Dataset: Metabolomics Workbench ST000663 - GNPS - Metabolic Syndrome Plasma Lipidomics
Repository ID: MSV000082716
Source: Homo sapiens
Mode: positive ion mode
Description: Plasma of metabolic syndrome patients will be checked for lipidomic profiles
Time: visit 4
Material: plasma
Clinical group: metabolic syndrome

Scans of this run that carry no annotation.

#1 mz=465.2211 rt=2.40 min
m/z (Th)  Rel. Int.
119.0857  629
135.0753  1190
145.1064  463
149.0484  234
197.0679  539
208.1264  369
220.1257  4382
223.1466  2512
235.1456  6601
237.1637  1478
251.1377  1826
275.0489  212
281.1078  2085
313.1364  227
331.1483  9999
345.2013  1070
465.2227  4140

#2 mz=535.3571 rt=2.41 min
m/z (Th)  Rel. Int.
104.1048  881
104.1144  322
184.0652  304
184.0775  434
237.1649  690
238.1687  740
240.0871  396
256.9650  513
262.9620  311
341.3038  650
363.1829  548
414.9600  521
475.2286  1045
487.2633  424
487.2788  1271
506.3626  4450
508.3171  1731
518.2392  291
518.2842  728
524.3636  4980
526.3573  870
535.3573  9999

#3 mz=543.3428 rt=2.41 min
m/z (Th)  Rel. Int.
86.0986  114
104.1077  1276
162.9463  288
184.0709  123
240.0997  244
323.2238  152
341.2346  94
341.3027  507
346.0109  92
373.1954  99
447.2137  194
447.2886  95
459.2114  283
463.2234  96
477.2283  251
484.2766  105
503.2438  192
504.8055  206
506.2850  281
506.3567  1571
513.8064  492
543.3427  9999

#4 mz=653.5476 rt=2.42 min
m/z (Th)  Rel. Int.
59.0624  1333
184.0718  474
185.0717  317
544.3480  91
579.2181  374
636.2900  1693
653.5433  9999

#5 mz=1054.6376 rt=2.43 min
m/z (Th)  Rel. Int.
471.3000  243
506.3529  371
524.3693  9999
530.3734  424
531.3848  779
1047.6656  241
1047.7346  901
1054.6304  1139

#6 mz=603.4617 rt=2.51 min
m/z (Th)  Rel. Int.
321.2092  9999
339.2195  3525
603.4637  7602

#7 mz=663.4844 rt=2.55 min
m/z (Th)  Rel. Int.
321.2096  8285
339.2204  2695
381.2314  739
603.4616  9999
663.4875  671

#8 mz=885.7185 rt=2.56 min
m/z (Th)  Rel. Int.
321.2087  3447
339.2201  1456
603.4633  9999
824.4786  229
825.5000  413
849.5081  652
867.5330  224
885.7175  2318

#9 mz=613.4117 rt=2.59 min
m/z (Th)  Rel. Int.
219.1746  666
279.2321  4426
280.2350  2155
298.2538  556
315.2499  1298
316.2573  638
335.2124  571
376.3660  572
400.3221  604
405.3704  1296
406.3795  1433
418.3437  686
435.3481  1141
436.3506  1948
484.2468  620
540.3051  1232
559.4698  1142
560.4701  4746
577.4817  1153
578.4832  9999
595.4941  794
596.4946  5209

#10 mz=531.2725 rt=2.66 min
m/z (Th)  Rel. Int.
111.0442  121
117.0701  214
119.0858  5825
133.0637  985
135.0807  166
217.1190  134
235.1452  359
243.1037  194
263.1299  665
307.1155  364
397.2017  1139
411.1768  774
531.2706  9999

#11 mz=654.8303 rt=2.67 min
m/z (Th)  Rel. Int.
337.0237  1031
393.0858  1008
469.1172  624
525.1788  2995
581.2401  9149
582.2456  399
635.2578  212
637.3019  9999
638.3109  1065

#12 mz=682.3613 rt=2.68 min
m/z (Th)  Rel. Int.
393.0838  72
525.1750  250
525.1943  166
581.2064  146
581.2424  1310
622.3349  60
637.3010  2095
682.3605  9999

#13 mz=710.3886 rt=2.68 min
m/z (Th)  Rel. Int.
74.1000  1196
581.2371  182
637.2847  509
710.3931  9999

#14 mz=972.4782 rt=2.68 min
m/z (Th)  Rel. Int.
525.1786  256
581.2413  1603
637.3036  9999
654.3308  2658
972.4808  1774

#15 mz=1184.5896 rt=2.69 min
m/z (Th)  Rel. Int.
119.0850  276
307.1171  263
397.2014  555
411.1838  418
531.2720  9999
548.2985  1393
581.2399  230
637.3026  1024
1184.5920  5009

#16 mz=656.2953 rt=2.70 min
m/z (Th)  Rel. Int.
526.1822  511
527.1858  792
582.2448  1471
583.2476  3794
638.3059  1494
639.3094  9999

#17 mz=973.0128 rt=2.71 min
m/z (Th)  Rel. Int.
525.1772  298
581.2407  1682
582.2453  593
637.3021  9999
638.3068  4399
654.3287  2512
655.3317  1136

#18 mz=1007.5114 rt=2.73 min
m/z (Th)  Rel. Int.
88.1135  492
581.2419  1387
637.3035  9999
638.3121  250
654.3244  2052
677.2549  327
724.4100  7162
736.2844  252
945.5097  488
947.5090  1650
965.5112  263
965.5358  218
1007.5212  1616

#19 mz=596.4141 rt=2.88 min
m/z (Th)  Rel. Int.
137.0593  1731
194.0684  214
277.0700  213
279.1020  256
279.2290  399
403.3571  8212
427.3628  669
439.3554  268
445.4021  270
468.3608  442
468.3772  627
469.3581  277
538.3943  237
543.3687  2622
543.4426  536
543.4750  1261
560.4637  343
561.4867  4917
578.4863  553
579.3845  185
579.4964  800
596.4118  9999

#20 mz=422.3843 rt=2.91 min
m/z (Th)  Rel. Int.
57.0721  311
83.0857  281
85.0995  285
88.1109  290
89.0592  1670
111.1214  325
133.0887  1246
149.0294  753
151.0960  2185
185.1152  560
201.1637  583
213.2140  450
277.2151  342
301.2749  1070
319.2848  9999
387.2921  809
387.3381  607
405.2589  621
405.2810  1863
405.3519  5380
405.3791  621
422.3835  3154

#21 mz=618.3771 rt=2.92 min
m/z (Th)  Rel. Int.
88.0791  969
88.1123  2597
133.0632  794
184.0710  1401
247.0031  541
337.2288  948
337.2599  316
338.2390  633
464.2039  1112
494.2070  765
512.2300  779
531.2782  2183
558.2361  1220
583.2422  416
618.3687  9999

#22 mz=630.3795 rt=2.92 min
m/z (Th)  Rel. Int.
100.1127  2927
119.0837  1577
213.0440  199
307.1222  359
341.0168  252
397.2204  272
411.1728  1384
494.1725  303
496.1863  456
504.9684  1227
517.0004  310
526.1865  783
531.2742  4668
568.2070  1682
630.3765  9999

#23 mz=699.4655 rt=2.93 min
m/z (Th)  Rel. Int.
203.1442  303
219.1741  9999
231.1759  4567
478.1688  233
540.3010  247
545.2133  1035
552.3148  250
593.1976  648
593.2303  388
596.3770  519
608.3604  787
608.3864  284
637.2241  269
639.2114  807
682.1469  556
682.4244  926
699.4650  8485

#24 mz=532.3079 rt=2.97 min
m/z (Th)  Rel. Int.
119.0857  9999
120.0888  3378
131.0877  614
133.0655  3672
134.0677  1098
195.1126  892
209.1322  504
222.1392  400
235.1445  705
236.1534  378
237.1632  8558
238.1725  414
261.1086  506
263.1319  1108
264.1318  1220
279.1250  2647
307.1183  744
308.1236  706
397.2009  891
398.2081  981
411.1744  453
412.1861  1135

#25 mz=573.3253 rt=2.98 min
m/z (Th)  Rel. Int.
59.0636  1961
59.0697  1961
119.0924  928
195.0339  4750
455.2654  5443
553.2375  9999

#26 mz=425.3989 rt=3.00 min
m/z (Th)  Rel. Int.
83.0934  1128
117.0711  446
149.0220  1510
150.0303  505
172.9752  542
199.1401  1745
207.1720  594
315.2704  3296
316.2702  3667
323.2139  742
324.2207  2971
341.0468  762
407.3821  6659
408.2956  1666
408.3176  9999
425.3982  1701

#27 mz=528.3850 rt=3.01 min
m/z (Th)  Rel. Int.
121.0647  1485
123.1242  333
137.0572  1405
141.0532  2315
149.0544  1465
153.0541  2412
167.0687  2326
177.1026  1597
183.0606  812
183.0740  812
209.1184  2602
211.0977  3486
417.3416  1225
451.3382  8012
451.3546  2549
475.1508  654
528.3888  9999

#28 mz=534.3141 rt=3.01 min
m/z (Th)  Rel. Int.
119.0856  6757
120.0882  1474
121.0929  258
129.0564  266
135.0861  952
222.1382  1046
235.1469  718
237.1633  9999
238.1695  1083
263.1268  285
281.1347  3293
321.0367  419
362.3036  445
369.0113  225
377.0899  2954
397.2149  466
433.1545  731
517.2416  2337
517.2642  1330
517.2974  5053
534.3146  1217

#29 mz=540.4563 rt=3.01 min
m/z (Th)  Rel. Int.
133.0837  2224
177.1115  1283
191.1830  799
237.1824  890
251.2014  3906
301.0680  2007
327.2002  2441
331.3405  1053
375.3210  1494
417.0447  787
435.9891  805
451.4025  1638
459.4057  2685
469.4042  1462
478.2447  1265
480.2244  2746
481.3545  1269
487.3971  2553
487.4255  1703
505.4213  9999
523.4271  5732
540.4504  8324

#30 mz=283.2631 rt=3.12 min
m/z (Th)  Rel. Int.
71.0894  1212
81.0731  259
96.9483  283
96.9566  1133
102.9674  4294
114.9640  9999
120.9772  949
135.1158  668
149.1353  1756
162.9839  2203
163.0251  2203
163.1502  1837
171.0257  3008
185.1555  782
223.0466  1717
247.2461  1356
250.9912  1367
265.2570  3747
283.2604  9540

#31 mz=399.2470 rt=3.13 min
m/z (Th)  Rel. Int.
59.0637  513
199.0710  2118
256.9673  4814
299.1604  3462
338.9626  8290
399.2471  9999

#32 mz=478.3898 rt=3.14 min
m/z (Th)  Rel. Int.
88.1145  9867
153.0568  539
223.0708  3901
289.2532  740
377.1305  3381
460.3721  5605
461.2322  2805
461.3550  1870
478.3957  9999

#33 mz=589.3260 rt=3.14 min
m/z (Th)  Rel. Int.
59.0627  4038
529.2838  3401
589.3252  9999

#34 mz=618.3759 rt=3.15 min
m/z (Th)  Rel. Int.
88.1116  3048
337.2299  5567
338.2391  3983
397.1967  863
472.2022  2822
583.4897  2092
618.3704  9999

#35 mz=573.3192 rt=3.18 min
m/z (Th)  Rel. Int.
119.0844  1938
133.0621  709
133.1006  788
157.1052  342
161.1303  5511
175.1150  1807
263.1354  1329
397.2061  816
472.1411  297
556.3193  644
573.3181  9999

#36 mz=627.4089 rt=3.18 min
m/z (Th)  Rel. Int.
59.0659  1239
165.0918  1726
219.1711  9999
271.2278  2212
275.0319  594
507.2931  403

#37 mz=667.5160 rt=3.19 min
m/z (Th)  Rel. Int.
309.2108  2021
323.2238  3840
327.2212  962
341.2355  1786
359.2532  138
383.2439  659
401.2570  233
607.4955  2359
625.5098  274
665.3892  117
667.5157  9999

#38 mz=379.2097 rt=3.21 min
m/z (Th)  Rel. Int.
149.0268  5815
338.2119  9999

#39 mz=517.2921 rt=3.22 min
m/z (Th)  Rel. Int.
119.0852  9999
131.0836  223
220.1255  1444
222.1455  580
235.1482  6415
237.1623  3791
397.1773  388
397.1984  2715
473.3656  424
517.2949  3984

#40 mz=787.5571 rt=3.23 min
m/z (Th)  Rel. Int.
309.2097  2158
327.2205  974
383.2455  1113
401.2569  806
443.2669  9999
461.2790  479
635.4933  855
653.5052  908
667.5178  2182
727.5391  3816
787.5548  7206

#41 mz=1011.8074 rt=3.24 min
m/z (Th)  Rel. Int.
309.2106  395
383.2463  223
635.4872  254
653.4996  357
667.5179  9447
685.5278  390
727.5402  1188
951.7932  339
1011.8093  9999

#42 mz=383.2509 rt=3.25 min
m/z (Th)  Rel. Int.
323.2240  9999
341.2366  4213
359.2450  282
383.2540  4765

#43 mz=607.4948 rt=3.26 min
m/z (Th)  Rel. Int.
165.0884  931
219.1744  2347
323.2243  9701
341.2383  4506
431.3861  282
431.4022  565
487.2132  400
547.2614  848
565.2385  1293
607.4975  9999

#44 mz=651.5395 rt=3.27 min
m/z (Th)  Rel. Int.
367.2797  7885
399.2952  1028
510.4155  642
573.3724  227
591.5142  922
651.5412  9999

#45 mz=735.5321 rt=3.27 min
m/z (Th)  Rel. Int.
184.0672  482
295.2242  610
451.2657  251
615.5002  294
675.5068  1847
675.5399  615
735.5341  9999

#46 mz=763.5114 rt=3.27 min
m/z (Th)  Rel. Int.
309.1955  156
309.2108  1134
310.9515  156
327.2263  489
367.2867  170
383.2390  390
383.2576  173
401.2545  1064
419.2163  220
419.2311  181
419.2752  340
475.2843  97
475.2935  241
635.4934  1216
653.4882  396
653.5082  808
667.5125  743
727.5175  388
727.5453  1949
761.0424  244
763.5099  9999

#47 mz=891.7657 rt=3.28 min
m/z (Th)  Rel. Int.
184.0750  1597
323.2252  6130
341.2335  4656
547.3132  590
547.3340  786
547.4314  3145
565.3525  1598
607.4985  9999
735.5208  911
769.4480  1864
795.4261  1896
795.4651  1422
795.4989  4739
831.5076  1939
837.5538  2432
855.5438  3932
873.5320  2484
891.7679  5271

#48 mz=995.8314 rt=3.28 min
m/z (Th)  Rel. Int.
219.1758  1687
385.2837  1096
597.3970  4721
597.4518  585
637.5142  1209
651.5464  7519
669.5466  206
711.4861  213
711.5423  2661
711.5779  638
711.6022  958
935.6963  1220
995.8245  9999

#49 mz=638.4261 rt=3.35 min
m/z (Th)  Rel. Int.
59.0632  2617
242.0663  107
353.1918  97
354.1958  129
525.1818  118
527.0126  512
534.1774  79
543.0386  240
578.1019  82
578.2139  83
582.2634  235
603.0988  126
621.2984  342
638.4231  9999

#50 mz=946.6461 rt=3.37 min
m/z (Th)  Rel. Int.
367.2715  303
602.3481  9999
946.6482  517

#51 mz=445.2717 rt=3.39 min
m/z (Th)  Rel. Int.
119.0827  1181
131.0861  1033
149.0226  220
193.1008  438
195.1160  1511
207.1044  1622
208.1279  911
235.1504  830
237.1655  9999
247.1531  283
280.9773  302
296.9976  311
298.9575  1247
314.9993  2800
324.9928  975
341.0188  2331
349.2460  1686
359.0301  342
445.2675  3711

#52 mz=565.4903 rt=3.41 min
m/z (Th)  Rel. Int.
88.1126  1311
164.0693  281
176.0696  204
414.3772  405
432.3828  483
442.3687  1116
460.3771  2517
478.3880  9999
565.4952  5517

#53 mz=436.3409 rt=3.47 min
m/z (Th)  Rel. Int.
149.0230  5742
167.0360  619
187.9162  492
271.9753  1184
391.2852  1894
436.3461  9999

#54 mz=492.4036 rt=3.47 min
m/z (Th)  Rel. Int.
53.0084  233
102.1281  9999
126.0223  359
175.1143  423
251.0422  1520
307.1055  2800
325.2251  961
363.1529  203
363.1762  4379
419.2350  3957
475.2932  7797
475.3322  1394
492.4057  4729

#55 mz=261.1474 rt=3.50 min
m/z (Th)  Rel. Int.
71.9541  321
98.9756  9999
98.9917  1505
99.9782  3403
141.0114  449
141.0396  674
158.9921  4055
159.0038  1431
159.0320  954
160.0000  6938
200.0541  1070
222.7872  1129
222.8915  1694
227.1734  3420

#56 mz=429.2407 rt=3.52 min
m/z (Th)  Rel. Int.
88.1139  565
102.1266  174
188.8221  472
306.9464  151
309.0591  453
325.0264  620
429.2371  9999

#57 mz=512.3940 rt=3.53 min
m/z (Th)  Rel. Int.
82.0814  1017
89.1266  1414
122.0778  827
133.0826  864
137.0588  3944
153.0531  6945
153.0667  1698
177.1088  2491
183.0643  5910
193.1211  3122
209.1169  3971
217.1213  4412
221.1136  2783
251.1547  1187
327.2028  7787
383.3303  3665
417.3307  6120
435.3317  1563
435.3494  1563
461.3529  6435
477.3942  5453
495.3918  9999

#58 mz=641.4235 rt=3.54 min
m/z (Th)  Rel. Int.
219.1742  9999
235.1458  283
250.1771  350
251.1815  292
448.3810  938
521.2785  253
582.3967  445
624.3834  738
641.4158  5937

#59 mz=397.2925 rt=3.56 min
m/z (Th)  Rel. Int.
119.0838  2290
149.0236  9999
150.0266  4568
155.0316  3938
173.0460  3329
211.1102  1355
216.9491  1373
223.1543  1393
249.1607  736
274.9793  2320
285.1596  8264
323.2229  7961
361.2945  4431
380.2210  4544
397.2915  6505

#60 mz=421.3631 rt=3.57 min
m/z (Th)  Rel. Int.
111.1178  572
131.0853  310
149.0269  1324
198.9684  2678
214.9519  795
256.9486  1304
256.9977  9999
275.0110  5556
300.9911  6821
318.9944  4116
361.0450  1031
386.3311  2132
386.3449  4531
404.3194  545
404.3517  3545
421.3665  5288

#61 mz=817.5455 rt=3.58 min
m/z (Th)  Rel. Int.
88.1143  983
149.0157  319
184.0692  1371
459.3415  3366
783.2546  9892
799.5663  2221
800.2420  741
800.2850  9999

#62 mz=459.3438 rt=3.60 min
m/z (Th)  Rel. Int.
69.0477  332
217.1246  322
294.9407  375
338.9677  402
371.1956  280
459.3423  9999

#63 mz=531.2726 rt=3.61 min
m/z (Th)  Rel. Int.
91.0549  112
119.0849  4148
133.0654  1699
235.1432  771
263.1261  317
307.1158  480
397.1995  925
411.1758  555
531.2709  9999
